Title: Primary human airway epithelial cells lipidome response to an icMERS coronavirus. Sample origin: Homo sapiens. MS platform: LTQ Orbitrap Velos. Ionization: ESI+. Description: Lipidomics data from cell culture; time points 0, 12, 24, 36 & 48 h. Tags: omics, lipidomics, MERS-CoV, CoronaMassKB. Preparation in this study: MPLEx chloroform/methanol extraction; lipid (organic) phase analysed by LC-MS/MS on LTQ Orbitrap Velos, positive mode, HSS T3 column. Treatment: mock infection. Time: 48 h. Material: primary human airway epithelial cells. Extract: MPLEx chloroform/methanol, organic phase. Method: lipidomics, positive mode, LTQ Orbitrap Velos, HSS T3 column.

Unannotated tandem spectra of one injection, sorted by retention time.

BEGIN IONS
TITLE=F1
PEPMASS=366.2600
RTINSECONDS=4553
240.2796 9
251.2345 7
267.2824 7
278.2686 7
303.3743 8
308.2312 27
309.2163 40
324.2336 22
348.3018 100
349.3778 33
END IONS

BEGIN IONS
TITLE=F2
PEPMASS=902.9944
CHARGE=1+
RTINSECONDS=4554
577.6486 7
590.7145 12
591.6973 7
603.6215 96
605.8433 5
629.7936 8
646.8458 7
842.9641 7
885.1260 46
886.0723 100
END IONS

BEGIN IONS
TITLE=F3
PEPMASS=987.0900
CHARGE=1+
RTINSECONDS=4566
687.7968 13
866.1068 4
927.0891 11
931.1849 4
951.6805 5
952.3041 6
956.1891 4
968.3878 10
969.3052 54
970.1895 100
END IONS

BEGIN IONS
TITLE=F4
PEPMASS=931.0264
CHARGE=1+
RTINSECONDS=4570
603.6533 12
605.7578 13
629.6855 14
631.7207 24
828.9147 8
846.1685 6
870.6436 5
895.1863 7
913.0105 30
914.1388 100
END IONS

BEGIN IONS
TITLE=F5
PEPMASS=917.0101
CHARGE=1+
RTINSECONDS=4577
634.8511 5
649.3116 8
729.6807 6
829.7164 16
831.6945 5
856.8724 14
857.9333 7
882.0388 18
899.0670 46
900.1674 100
END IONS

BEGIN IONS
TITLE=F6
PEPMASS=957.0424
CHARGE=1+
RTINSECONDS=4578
603.8321 6
629.7277 6
631.7098 6
657.8435 9
830.2449 5
897.2618 10
912.7260 6
922.0254 30
938.9851 58
940.1263 100
END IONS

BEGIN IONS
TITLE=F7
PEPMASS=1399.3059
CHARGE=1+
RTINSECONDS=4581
886.8510 9
1022.4587 10
1091.3057 6
1147.9359 11
1227.4388 7
1301.5244 9
1356.5894 6
1381.6356 8
1382.8036 9
1383.6168 100
END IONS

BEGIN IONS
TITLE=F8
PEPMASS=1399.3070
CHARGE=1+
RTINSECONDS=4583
409.4273 6
545.5500 7
639.7490 5
817.8617 5
885.8884 5
1147.1042 5
1158.3182 6
1381.0046 9
1381.8704 7
1382.5566 100
END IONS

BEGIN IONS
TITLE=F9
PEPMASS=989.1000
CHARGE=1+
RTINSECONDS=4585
689.7196 2
705.5304 3
896.8147 3
903.3777 3
926.3025 2
930.1436 4
954.0651 6
969.7339 3
970.9515 23
972.1593 100
END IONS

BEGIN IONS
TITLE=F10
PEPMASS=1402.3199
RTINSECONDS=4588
341.3911 8
505.5946 7
900.4333 8
1343.6287 15
1366.6560 6
1376.6418 6
1383.7446 8
1384.6670 32
1385.5861 100
1393.4657 8
END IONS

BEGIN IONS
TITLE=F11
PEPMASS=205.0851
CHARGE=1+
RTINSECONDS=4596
127.0969 6
135.0689 6
145.1293 12
146.0503 4
147.1503 11
149.0436 69
162.9308 100
163.9752 12
187.1599 29
188.1883 12
END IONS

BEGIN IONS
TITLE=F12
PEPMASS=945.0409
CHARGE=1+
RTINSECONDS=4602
782.8018 5
783.9348 4
835.7025 3
859.9594 5
860.9321 4
910.1688 3
913.3130 3
926.3501 10
927.0706 38
928.1755 100
END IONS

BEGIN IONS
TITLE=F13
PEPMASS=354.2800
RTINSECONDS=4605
103.0344 100
118.1115 34
175.0973 67
294.2121 2
296.3048 2
337.2572 35
END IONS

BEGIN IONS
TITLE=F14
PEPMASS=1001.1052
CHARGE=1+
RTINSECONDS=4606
662.0251 9
875.2031 14
916.1687 8
941.2167 16
943.2987 15
956.1289 8
959.3204 8
966.2031 21
983.2871 100
984.2319 99
END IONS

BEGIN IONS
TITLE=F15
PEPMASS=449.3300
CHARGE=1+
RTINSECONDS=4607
142.1725 23
290.2512 31
291.3361 14
347.2250 18
364.0128 13
389.2087 39
391.3079 20
431.4492 100
432.4691 21
440.7002 16
END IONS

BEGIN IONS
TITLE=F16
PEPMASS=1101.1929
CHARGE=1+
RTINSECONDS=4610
279.2162 8
1015.9227 10
1016.7759 9
1023.4727 8
1041.1538 11
1041.9729 9
1043.4880 8
1066.3901 26
1083.3658 51
1084.3231 100
END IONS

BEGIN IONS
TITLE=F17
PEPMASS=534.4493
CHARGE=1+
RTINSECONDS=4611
415.7603 12
449.0839 19
473.9250 31
474.9902 37
476.3982 25
492.6550 12
499.4773 12
516.4679 100
517.5190 55
525.5510 11
END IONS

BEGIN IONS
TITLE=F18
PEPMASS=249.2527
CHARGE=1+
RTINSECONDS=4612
118.1224 37
132.1380 100
192.1378 3
END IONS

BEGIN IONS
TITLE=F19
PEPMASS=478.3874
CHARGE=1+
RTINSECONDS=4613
102.1283 4
167.9938 4
263.9013 7
281.9097 4
304.9039 17
322.9145 35
360.8379 38
418.8551 9
419.8517 100
437.8639 3
END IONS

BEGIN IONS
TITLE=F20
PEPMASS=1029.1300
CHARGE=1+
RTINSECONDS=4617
776.7222 7
781.9932 7
914.0004 8
941.9127 8
944.3933 20
970.1348 8
994.8138 12
1000.5762 8
1011.2605 100
1012.2761 79
END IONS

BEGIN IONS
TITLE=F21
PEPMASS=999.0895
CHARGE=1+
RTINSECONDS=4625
685.8243 11
939.1957 26
939.9810 12
940.9331 13
942.2615 13
953.2478 12
960.2283 11
964.1201 13
981.2029 70
982.2604 100
END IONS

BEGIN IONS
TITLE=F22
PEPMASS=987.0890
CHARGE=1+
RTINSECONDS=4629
266.9875 3
687.9152 5
730.5273 3
927.0050 5
944.0719 3
951.9120 3
952.9343 3
969.0718 30
970.2643 100
971.1429 4
END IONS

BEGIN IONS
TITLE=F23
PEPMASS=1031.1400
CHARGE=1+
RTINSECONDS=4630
803.6378 13
821.6530 15
874.0171 15
971.2257 23
973.5757 13
997.1575 12
1001.7771 17
1013.7264 100
1014.3820 44
1015.1005 13
END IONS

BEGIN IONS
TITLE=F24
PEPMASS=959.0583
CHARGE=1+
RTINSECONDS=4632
659.7944 13
874.7753 11
898.5436 8
899.1602 14
899.9343 12
924.0522 16
927.2808 13
940.3508 8
941.4047 45
942.1584 100
END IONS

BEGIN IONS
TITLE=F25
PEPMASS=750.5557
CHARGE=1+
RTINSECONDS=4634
387.1002 11
390.4119 41
595.7972 10
626.7679 19
665.5121 14
690.5961 12
707.6190 100
732.0784 13
732.8208 26
733.5753 23
END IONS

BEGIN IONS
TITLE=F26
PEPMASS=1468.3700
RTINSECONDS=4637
761.8644 12
794.8945 8
875.5920 22
876.4790 11
955.1677 11
1259.1559 9
1409.1104 19
1420.8645 11
1451.5583 100
1455.9286 8
END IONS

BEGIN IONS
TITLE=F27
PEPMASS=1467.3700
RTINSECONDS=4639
864.9100 13
875.5752 34
878.1028 11
907.1985 12
1368.6023 25
1382.1375 12
1383.3494 12
1391.8313 12
1448.9989 13
1450.5688 100
END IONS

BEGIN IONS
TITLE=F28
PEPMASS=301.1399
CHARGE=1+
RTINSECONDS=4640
217.1558 13
223.2483 31
240.2664 50
241.1912 38
243.7770 17
245.2342 27
259.2096 41
266.3214 15
283.3193 100
284.2154 23
END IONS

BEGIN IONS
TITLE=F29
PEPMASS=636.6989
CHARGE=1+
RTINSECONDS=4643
324.3720 18
576.6065 4
618.7856 100
619.7515 49
END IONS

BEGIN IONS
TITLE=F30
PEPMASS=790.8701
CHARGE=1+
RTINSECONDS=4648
121.0281 4
128.1064 2
184.0728 11
300.3252 100
338.3769 9
534.5959 2
790.8752 23
END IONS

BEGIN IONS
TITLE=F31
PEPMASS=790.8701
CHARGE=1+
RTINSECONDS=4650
300.3728 100
605.6668 20
773.0227 7
773.8739 6
END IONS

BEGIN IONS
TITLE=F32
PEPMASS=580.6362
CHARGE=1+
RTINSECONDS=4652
268.2673 6
296.3565 21
562.7007 100
563.7138 68
571.8749 4
END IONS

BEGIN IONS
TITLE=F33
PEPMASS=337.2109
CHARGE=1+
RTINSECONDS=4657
123.1325 7
179.0991 12
252.9427 15
265.3102 12
277.1927 31
279.2004 12
291.2182 6
295.2844 9
319.2571 100
320.3156 14
END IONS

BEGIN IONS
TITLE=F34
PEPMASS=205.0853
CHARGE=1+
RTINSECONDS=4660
145.0432 9
146.9368 11
149.0127 99
161.1496 12
163.0804 100
164.1877 31
171.1750 12
177.1814 10
187.2212 31
188.1350 10
END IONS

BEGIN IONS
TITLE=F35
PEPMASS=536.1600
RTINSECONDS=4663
149.0447 34
167.0551 14
281.0507 52
299.0612 100
320.9186 13
359.0279 15
415.0359 54
417.8564 39
476.7584 20
476.8695 100
END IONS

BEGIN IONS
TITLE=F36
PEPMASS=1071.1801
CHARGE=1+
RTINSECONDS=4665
860.9830 20
959.0903 20
983.9530 16
1011.3408 29
1013.3755 29
1029.3567 17
1036.2323 20
1037.2629 23
1053.1256 100
1054.1854 100
END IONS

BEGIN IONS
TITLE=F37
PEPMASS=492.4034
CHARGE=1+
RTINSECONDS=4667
343.2655 15
404.4575 16
407.1754 32
431.8854 16
434.4444 29
447.4549 34
452.1619 25
456.3419 16
474.4544 100
475.4270 91
END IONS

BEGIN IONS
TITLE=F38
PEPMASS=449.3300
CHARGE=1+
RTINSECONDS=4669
141.1529 18
290.2231 27
291.2305 27
364.1220 18
365.2317 15
389.3858 22
391.3323 25
431.5110 100
432.4096 35
433.1911 28
END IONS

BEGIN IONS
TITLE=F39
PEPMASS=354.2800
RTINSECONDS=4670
103.0712 100
118.0936 30
175.1363 59
336.4038 8
337.2845 34
END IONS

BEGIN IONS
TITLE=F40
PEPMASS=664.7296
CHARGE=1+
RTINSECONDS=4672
551.4964 3
552.5355 9
607.3987 13
608.5018 100
609.3885 4
629.6298 12
646.8221 41
647.8173 31
END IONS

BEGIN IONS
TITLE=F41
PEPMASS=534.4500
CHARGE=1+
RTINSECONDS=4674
415.9047 20
449.2216 27
474.7540 63
476.0547 46
491.3503 17
499.3748 21
516.5014 100
517.5134 96
518.4841 11
526.1287 23
END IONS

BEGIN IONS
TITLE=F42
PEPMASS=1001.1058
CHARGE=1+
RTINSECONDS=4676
855.9698 33
916.2075 36
938.9904 27
941.1312 70
942.1426 43
971.1517 25
979.6257 26
983.2444 93
984.1600 100
985.0593 29
END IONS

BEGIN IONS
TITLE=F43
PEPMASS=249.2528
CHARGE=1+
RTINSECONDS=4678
118.1224 37
132.1380 100
192.1376 5
END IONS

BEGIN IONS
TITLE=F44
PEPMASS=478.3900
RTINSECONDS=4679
107.9665 2
179.0355 3
263.9024 4
304.9036 16
322.9140 30
360.8379 29
418.8546 10
419.8513 100
437.8601 4
478.3848 4
END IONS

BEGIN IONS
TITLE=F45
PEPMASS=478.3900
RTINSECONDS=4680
393.3076 25
415.1147 13
418.2438 20
419.0970 18
420.1400 28
421.3048 25
436.1084 25
437.0574 17
460.3546 100
461.3385 53
END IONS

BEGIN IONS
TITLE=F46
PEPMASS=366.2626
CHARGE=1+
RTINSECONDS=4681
154.1886 18
278.9440 30
294.3589 15
306.1634 35
308.1638 35
309.0689 38
320.2999 14
324.1656 24
348.3451 100
349.2466 35
END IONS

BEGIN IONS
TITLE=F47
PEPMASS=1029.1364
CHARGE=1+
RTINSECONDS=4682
825.3267 10
944.1696 13
945.0433 11
969.1477 18
970.0806 11
971.8065 12
993.4011 11
999.1621 21
1011.2294 64
1012.2191 100
END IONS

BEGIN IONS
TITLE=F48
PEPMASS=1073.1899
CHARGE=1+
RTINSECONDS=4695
647.3270 15
766.8549 17
987.6835 20
988.8145 13
991.9270 14
1002.7823 12
1013.3737 23
1014.0691 18
1055.3037 62
1056.2410 100
END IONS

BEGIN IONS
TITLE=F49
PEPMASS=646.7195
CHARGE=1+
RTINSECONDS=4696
340.4164 100
341.3998 12
561.4103 3
628.8348 8
629.6340 12
END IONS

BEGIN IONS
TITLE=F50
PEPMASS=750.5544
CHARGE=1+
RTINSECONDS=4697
387.0352 30
390.4098 58
576.8647 22
577.8038 100
578.7778 24
579.8129 33
580.8375 21
665.3859 40
707.6721 94
732.7227 58
END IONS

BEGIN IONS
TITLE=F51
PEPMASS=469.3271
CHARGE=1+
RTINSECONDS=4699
213.1450 16
329.2947 41
385.2698 20
409.3546 58
411.2826 16
412.2840 13
427.4641 20
450.6751 31
451.5150 100
452.4600 50
END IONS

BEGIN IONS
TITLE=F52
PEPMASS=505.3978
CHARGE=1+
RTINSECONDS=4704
417.4061 13
420.1705 23
421.1359 19
445.3297 32
447.2804 45
463.3597 17
469.4999 25
487.5038 100
488.5697 30
497.2298 33
END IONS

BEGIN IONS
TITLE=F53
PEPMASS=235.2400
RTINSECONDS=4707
118.0984 100
132.1308 7
136.0794 3
138.0984 25
153.1870 3
175.1303 3
178.1363 29
193.0337 13
217.2124 5
218.2194 4
END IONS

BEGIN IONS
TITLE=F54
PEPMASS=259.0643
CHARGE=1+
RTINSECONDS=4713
162.0684 100
185.1029 25
198.1630 30
199.2288 50
200.1619 22
202.1845 15
229.1594 17
240.1670 15
241.2104 38
242.1419 18
END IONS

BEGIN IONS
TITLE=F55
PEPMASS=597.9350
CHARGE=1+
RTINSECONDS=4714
327.2404 11
470.3383 10
477.5057 16
513.0239 52
537.8174 60
539.9075 19
553.6149 11
579.6203 53
580.5972 100
581.5075 43
END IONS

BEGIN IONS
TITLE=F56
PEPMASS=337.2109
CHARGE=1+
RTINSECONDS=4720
137.0633 12
179.0867 9
253.1799 8
277.1810 29
279.2571 14
295.1521 7
301.3452 19
309.1873 7
319.2641 100
320.3445 10
END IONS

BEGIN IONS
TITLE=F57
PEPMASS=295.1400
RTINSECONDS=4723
140.0135 10
180.1725 20
181.1467 13
196.1389 27
235.0734 7
237.1329 7
238.1937 100
253.1111 6
277.2022 53
278.3054 37
END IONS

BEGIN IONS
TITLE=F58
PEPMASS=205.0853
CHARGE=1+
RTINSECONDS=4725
104.1441 51
107.0777 3
121.0755 9
135.1289 11
147.0434 12
149.0342 91
163.0511 100
163.9807 30
187.1559 34
188.0945 20
END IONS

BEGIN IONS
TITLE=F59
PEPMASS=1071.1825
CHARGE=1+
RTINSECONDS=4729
782.7246 16
889.1582 16
985.4130 26
986.4296 25
1008.2678 14
1011.2218 24
1028.1709 14
1035.2277 16
1053.1791 78
1054.2473 100
END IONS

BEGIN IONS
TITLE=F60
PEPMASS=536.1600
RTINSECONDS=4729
149.0445 53
167.0549 20
281.0504 55
299.0609 100
320.9182 20
344.9754 26
358.8429 15
415.0353 37
417.8558 62
476.8688 41
END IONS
